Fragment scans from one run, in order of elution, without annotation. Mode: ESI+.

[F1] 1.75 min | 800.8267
280.096[1.000]
540.211[0.242]
345.074[0.163]
540.712[0.132]
410.152[0.101]
283.104[0.081]
541.213[0.070]
281.098[0.068]
363.086[0.060]
410.655[0.059]
605.189[0.045]

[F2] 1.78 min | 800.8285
280.096[1.000]
540.212[0.281]
345.075[0.201]
540.714[0.180]
410.155[0.104]
541.210[0.099]
363.087[0.092]
605.192[0.083]
281.098[0.079]
283.107[0.075]
410.655[0.038]
261.123[0.034]
282.092[0.028]
346.076[0.023]

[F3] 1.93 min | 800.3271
280.096[1.000]
540.211[0.229]
540.714[0.148]
410.154[0.107]
281.099[0.068]
541.215[0.059]
410.655[0.038]
283.104[0.032]
345.076[0.024]

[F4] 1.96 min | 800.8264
280.096[1.000]
540.212[0.213]
540.712[0.130]
410.154[0.086]
281.099[0.060]
541.213[0.050]
283.104[0.045]
410.655[0.042]
261.123[0.028]
282.094[0.026]

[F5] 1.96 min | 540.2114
283.105[1.000]
280.097[0.324]
410.155[0.081]
284.108[0.072]
299.071[0.051]
345.074[0.042]
261.123[0.041]
317.079[0.035]
410.653[0.034]

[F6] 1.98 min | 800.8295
280.097[1.000]
540.213[0.211]
540.715[0.117]
410.154[0.093]
281.099[0.083]
283.105[0.066]
541.216[0.061]
410.657[0.047]
282.093[0.038]
261.124[0.022]

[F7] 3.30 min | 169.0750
169.075[1.000]
115.054[0.153]

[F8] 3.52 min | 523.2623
313.126[1.000]
233.125[0.212]
314.129[0.139]
331.138[0.092]
291.147[0.055]

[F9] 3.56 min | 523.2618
313.127[1.000]
233.126[0.183]
314.130[0.173]
331.138[0.065]
291.145[0.054]

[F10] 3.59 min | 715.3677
295.096[1.000]
313.107[0.942]
505.233[0.680]
331.119[0.377]
523.243[0.198]
506.237[0.190]
314.109[0.143]
296.099[0.090]
249.090[0.068]
524.247[0.062]
332.120[0.049]
267.102[0.047]

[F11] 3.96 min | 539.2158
295.017[1.000]
329.079[0.517]
283.074[0.367]
301.085[0.302]
347.090[0.158]
319.097[0.128]
296.019[0.124]
297.013[0.067]
330.086[0.067]
302.089[0.060]
284.077[0.045]
294.141[0.042]

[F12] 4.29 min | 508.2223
267.110[1.000]
264.102[0.404]
245.127[0.044]
386.160[0.031]
265.102[0.025]
386.663[0.020]

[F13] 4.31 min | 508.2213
267.110[1.000]
264.102[0.466]
386.163[0.043]
268.112[0.031]
245.128[0.027]
265.103[0.027]
386.664[0.021]
283.077[0.020]

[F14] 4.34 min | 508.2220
267.110[1.000]
264.102[0.402]
386.163[0.037]
268.113[0.029]
265.105[0.024]
386.666[0.023]
283.075[0.021]
301.089[0.021]
245.129[0.020]

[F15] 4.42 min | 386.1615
264.102[1.000]
283.075[0.189]
301.085[0.150]
245.128[0.115]
120.080[0.089]
265.104[0.050]
284.079[0.045]

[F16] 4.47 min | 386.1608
264.101[1.000]
283.074[0.211]
301.085[0.145]
245.127[0.107]
265.104[0.098]
120.080[0.078]
319.097[0.057]

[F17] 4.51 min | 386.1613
264.102[1.000]
283.075[0.186]
301.086[0.125]
245.128[0.114]
120.080[0.088]
265.103[0.045]

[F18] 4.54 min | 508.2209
267.110[1.000]
264.102[0.362]
268.114[0.038]
386.161[0.033]
245.127[0.026]
265.104[0.025]
283.076[0.020]

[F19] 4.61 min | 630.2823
264.101[1.000]
386.162[0.261]
386.663[0.135]
265.103[0.066]
387.164[0.037]
508.224[0.028]
389.171[0.026]
245.128[0.021]
266.099[0.021]

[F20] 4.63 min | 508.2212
267.110[1.000]
264.102[0.364]
386.162[0.032]
268.113[0.029]
265.104[0.021]
245.128[0.020]

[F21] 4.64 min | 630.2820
264.102[1.000]
386.162[0.279]
386.664[0.133]
265.104[0.070]
387.165[0.031]
245.128[0.025]
266.099[0.023]

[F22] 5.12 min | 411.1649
411.168[1.000]
225.077[0.636]
181.086[0.130]
226.080[0.081]
353.128[0.078]
367.142[0.072]
383.174[0.056]
381.120[0.048]
322.143[0.043]
321.136[0.041]
243.087[0.039]
215.092[0.039]
409.151[0.038]
365.124[0.032]
350.137[0.030]
395.140[0.030]
162.066[0.030]
363.111[0.029]
163.051[0.025]
232.099[0.022]

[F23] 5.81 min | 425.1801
225.077[1.000]
425.183[0.533]
181.086[0.169]
226.079[0.108]
232.098[0.027]
162.067[0.027]
334.141[0.022]

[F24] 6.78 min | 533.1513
533.152[1.000]
458.162[0.302]
181.086[0.259]
347.063[0.183]
457.156[0.173]
443.139[0.167]
459.165[0.098]
505.156[0.081]
284.052[0.059]
299.058[0.048]

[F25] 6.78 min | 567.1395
291.145[1.000]
277.002[0.593]
567.140[0.543]
243.968[0.330]
565.124[0.167]
292.147[0.124]
295.985[0.098]
258.992[0.082]
278.005[0.068]
278.999[0.055]
244.970[0.044]
123.066[0.042]
261.978[0.041]
230.004[0.037]
181.086[0.035]

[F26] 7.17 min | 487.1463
487.146[1.000]
457.100[0.300]
472.122[0.123]
471.114[0.118]
393.137[0.106]
458.102[0.083]
429.107[0.053]
453.106[0.044]
411.095[0.038]
473.125[0.035]

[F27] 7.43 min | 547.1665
181.086[1.000]
547.170[0.903]
347.064[0.513]
284.053[0.144]
299.060[0.136]
232.098[0.122]
474.140[0.098]
363.041[0.094]
515.140[0.089]
348.067[0.087]
182.089[0.073]
473.132[0.049]
459.117[0.045]
332.039[0.041]
349.061[0.033]
521.131[0.030]

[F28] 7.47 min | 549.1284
549.129[1.000]
181.085[0.626]
474.137[0.360]
363.039[0.325]
473.130[0.199]
459.114[0.128]
475.141[0.090]
521.134[0.087]
232.096[0.086]
441.159[0.074]
364.041[0.066]
427.142[0.065]
547.169[0.063]
347.064[0.060]
182.089[0.058]
300.029[0.055]
291.146[0.051]
531.117[0.041]
460.116[0.031]
365.037[0.029]
299.059[0.027]
476.137[0.024]

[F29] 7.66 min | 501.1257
501.125[1.000]
471.078[0.219]
453.122[0.152]
485.093[0.108]
443.080[0.065]
440.098[0.061]
472.082[0.055]

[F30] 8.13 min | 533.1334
533.134[1.000]
503.087[0.212]
485.131[0.121]
517.106[0.076]
457.083[0.055]

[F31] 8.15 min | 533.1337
533.134[1.000]
503.089[0.269]
485.131[0.126]
457.082[0.080]
504.090[0.079]
517.104[0.073]
439.123[0.049]
486.133[0.038]
518.108[0.036]
475.091[0.030]
499.093[0.024]
489.107[0.023]
505.084[0.023]
472.107[0.020]

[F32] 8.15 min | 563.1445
563.144[1.000]
181.085[0.896]
363.040[0.666]
300.029[0.164]
232.097[0.142]
364.042[0.127]
531.120[0.094]
365.036[0.082]
182.090[0.076]
332.994[0.054]
348.015[0.039]
315.037[0.033]

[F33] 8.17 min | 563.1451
563.145[1.000]
181.085[0.886]
363.040[0.750]
300.029[0.159]
364.043[0.142]
232.097[0.124]
531.117[0.093]
365.037[0.086]
182.089[0.085]
332.994[0.038]
348.018[0.029]
532.120[0.028]
533.101[0.028]
201.077[0.027]
301.033[0.027]
315.036[0.027]
517.104[0.025]
233.100[0.020]

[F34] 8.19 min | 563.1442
181.085[1.000]
363.040[0.890]
563.145[0.831]
364.042[0.174]
300.029[0.173]
232.096[0.169]
531.118[0.098]
182.089[0.095]
365.037[0.090]
332.993[0.057]
348.016[0.036]
533.102[0.033]
532.122[0.032]
315.036[0.031]
301.030[0.031]
201.078[0.027]
517.102[0.025]

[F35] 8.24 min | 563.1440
563.144[1.000]
363.040[0.801]
181.085[0.677]
364.042[0.170]
300.028[0.160]
531.118[0.141]
232.096[0.140]
365.036[0.098]
182.089[0.075]
332.993[0.048]
533.104[0.044]
532.122[0.039]
348.016[0.037]
315.036[0.031]
517.102[0.028]
501.073[0.025]
301.030[0.024]
201.078[0.022]
503.087[0.018]
233.100[0.018]
302.025[0.017]

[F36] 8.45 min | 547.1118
547.113[1.000]
467.138[0.907]
434.160[0.282]
468.141[0.218]
500.116[0.156]
485.095[0.088]
435.161[0.065]
501.116[0.062]
439.141[0.052]

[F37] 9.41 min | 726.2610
229.154[1.000]
323.050[0.311]
230.156[0.132]
70.064[0.102]
726.260[0.061]
351.045[0.046]
324.055[0.032]
183.148[0.029]
253.992[0.026]

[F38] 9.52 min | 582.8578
395.233[1.000]
582.857[0.597]
395.735[0.544]
404.237[0.396]
404.741[0.255]
396.236[0.171]
405.241[0.077]
376.258[0.051]

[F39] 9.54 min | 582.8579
395.233[1.000]
582.858[0.583]
395.735[0.463]
404.238[0.347]
404.740[0.170]
396.236[0.141]
405.243[0.054]
376.262[0.040]
397.227[0.030]
396.736[0.027]

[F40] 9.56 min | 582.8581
395.233[1.000]
582.860[0.470]
395.735[0.465]
404.239[0.368]
404.740[0.159]
396.236[0.120]
405.243[0.067]
376.259[0.033]

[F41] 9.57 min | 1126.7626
376.259[1.000]
751.511[0.235]
377.263[0.206]
752.515[0.094]
378.266[0.023]
753.518[0.020]

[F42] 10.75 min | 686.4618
119.085[1.000]
415.212[0.382]
135.080[0.322]
226.253[0.264]
272.259[0.154]
416.215[0.106]
120.089[0.100]
281.139[0.092]
227.256[0.039]
129.054[0.038]
107.085[0.035]
136.083[0.033]
133.065[0.025]
273.263[0.022]
147.065[0.022]

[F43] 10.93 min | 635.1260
635.127[1.000]
467.049[0.164]
181.085[0.110]
605.078[0.068]
387.011[0.044]
574.101[0.042]
468.054[0.041]
619.095[0.034]

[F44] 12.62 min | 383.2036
383.203[1.000]
365.352[0.121]
70.065[0.083]
88.076[0.069]
119.049[0.047]

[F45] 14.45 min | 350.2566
350.257[1.000]
112.028[0.734]
131.001[0.505]
231.142[0.398]
295.194[0.219]
313.205[0.179]
223.049[0.165]
331.215[0.085]
121.033[0.085]
149.012[0.072]
112.991[0.063]
103.022[0.062]
95.085[0.053]
90.015[0.050]

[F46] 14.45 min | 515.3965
350.257[1.000]
112.027[0.977]
350.759[0.392]
231.142[0.343]
223.048[0.315]
515.395[0.182]
351.261[0.100]
387.243[0.097]
295.194[0.084]
131.001[0.080]
121.033[0.068]
313.205[0.051]
85.100[0.033]

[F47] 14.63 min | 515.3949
350.257[1.000]
231.143[0.452]
350.759[0.389]
515.396[0.389]
112.027[0.307]
223.049[0.225]
387.243[0.202]
295.194[0.174]
131.001[0.149]
313.204[0.121]
351.261[0.114]
331.215[0.064]
95.085[0.056]
313.273[0.053]
388.244[0.052]
109.100[0.036]
296.198[0.034]
85.102[0.033]
240.147[0.031]
405.253[0.031]
359.261[0.031]
314.208[0.030]

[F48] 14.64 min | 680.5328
353.266[1.000]
350.257[0.751]
350.759[0.318]
515.396[0.308]
515.898[0.210]
354.269[0.164]
231.142[0.140]
351.260[0.078]
516.400[0.073]
115.086[0.073]
351.299[0.031]
387.241[0.028]
369.310[0.026]

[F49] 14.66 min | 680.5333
353.266[1.000]
350.257[0.785]
350.759[0.347]
515.395[0.343]
515.897[0.221]
354.269[0.168]
231.142[0.132]
351.260[0.081]
516.399[0.080]
115.086[0.032]
387.241[0.027]

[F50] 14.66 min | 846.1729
350.257[1.000]
350.759[0.421]
515.395[0.355]
515.897[0.224]
351.260[0.106]
516.399[0.070]
359.264[0.021]
352.254[0.021]
516.900[0.020]

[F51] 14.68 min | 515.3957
350.257[1.000]
350.759[0.440]
231.142[0.376]
515.395[0.290]
112.027[0.266]
223.049[0.208]
295.194[0.189]
387.242[0.162]
131.001[0.129]
313.205[0.121]
351.260[0.108]
331.215[0.056]
95.085[0.049]
85.101[0.041]
71.085[0.040]
240.148[0.038]
313.273[0.037]
296.197[0.036]
109.101[0.034]
388.247[0.034]
149.012[0.025]
314.209[0.024]

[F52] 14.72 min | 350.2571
350.257[1.000]
131.001[0.546]
295.194[0.338]
313.204[0.281]
112.028[0.271]
231.142[0.135]
331.218[0.129]
223.049[0.109]
149.011[0.070]
95.086[0.065]
239.235[0.062]

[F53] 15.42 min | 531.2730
119.085[1.000]
120.088[0.107]
133.064[0.106]
531.276[0.066]
263.127[0.047]

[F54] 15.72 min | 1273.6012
637.306[1.000]
1273.606[0.365]
638.310[0.328]
581.243[0.143]
639.313[0.064]
582.247[0.041]

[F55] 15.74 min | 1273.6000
637.306[1.000]
1273.605[0.370]
638.310[0.332]
581.244[0.142]
639.313[0.064]
582.247[0.042]

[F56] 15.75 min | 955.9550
637.305[1.000]
638.309[0.356]
581.243[0.335]
582.246[0.102]
639.312[0.075]
525.180[0.031]

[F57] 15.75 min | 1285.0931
637.306[1.000]
659.289[0.565]
1273.607[0.407]
638.309[0.340]
1274.608[0.305]
1285.094[0.208]
660.293[0.182]
1275.610[0.111]
966.950[0.104]
966.445[0.090]
581.244[0.088]
639.315[0.066]
967.451[0.066]
661.294[0.034]
1276.615[0.034]

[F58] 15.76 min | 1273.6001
637.307[1.000]
638.310[0.350]
1273.604[0.324]
581.244[0.168]
639.313[0.063]
582.247[0.051]

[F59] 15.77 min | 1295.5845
659.289[1.000]
1295.587[0.562]
660.293[0.343]
1293.590[0.177]
977.940[0.163]
977.438[0.155]
1293.083[0.151]
978.442[0.112]
637.308[0.101]
1292.579[0.062]
661.295[0.057]
974.948[0.052]
638.308[0.047]
975.449[0.043]
978.941[0.026]
974.430[0.022]
1293.919[0.022]

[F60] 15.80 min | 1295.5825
659.286[1.000]
1295.589[0.510]
660.291[0.297]
977.436[0.252]
977.937[0.218]
978.442[0.131]
978.940[0.072]
661.293[0.070]
637.304[0.047]

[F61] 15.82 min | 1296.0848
659.288[1.000]
660.291[0.369]
1296.092[0.224]
977.937[0.170]
977.438[0.156]
661.295[0.088]
978.443[0.087]
978.940[0.056]

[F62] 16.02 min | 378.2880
378.288[1.000]
112.027[0.991]
131.001[0.551]
223.048[0.297]
341.234[0.275]
323.224[0.233]
245.158[0.208]
149.012[0.155]
103.021[0.096]

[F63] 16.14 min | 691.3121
691.312[1.000]
549.485[0.105]
550.491[0.034]
551.504[0.029]
109.100[0.020]
81.070[0.019]

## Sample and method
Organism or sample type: Burkholderia
Mass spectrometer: impact
Time: 48 h
Medium: LB
Extract: ethyl acetate
Strain: Burkholderia cenocepacia C5424
Study: Burkholderia trimethoprim LB
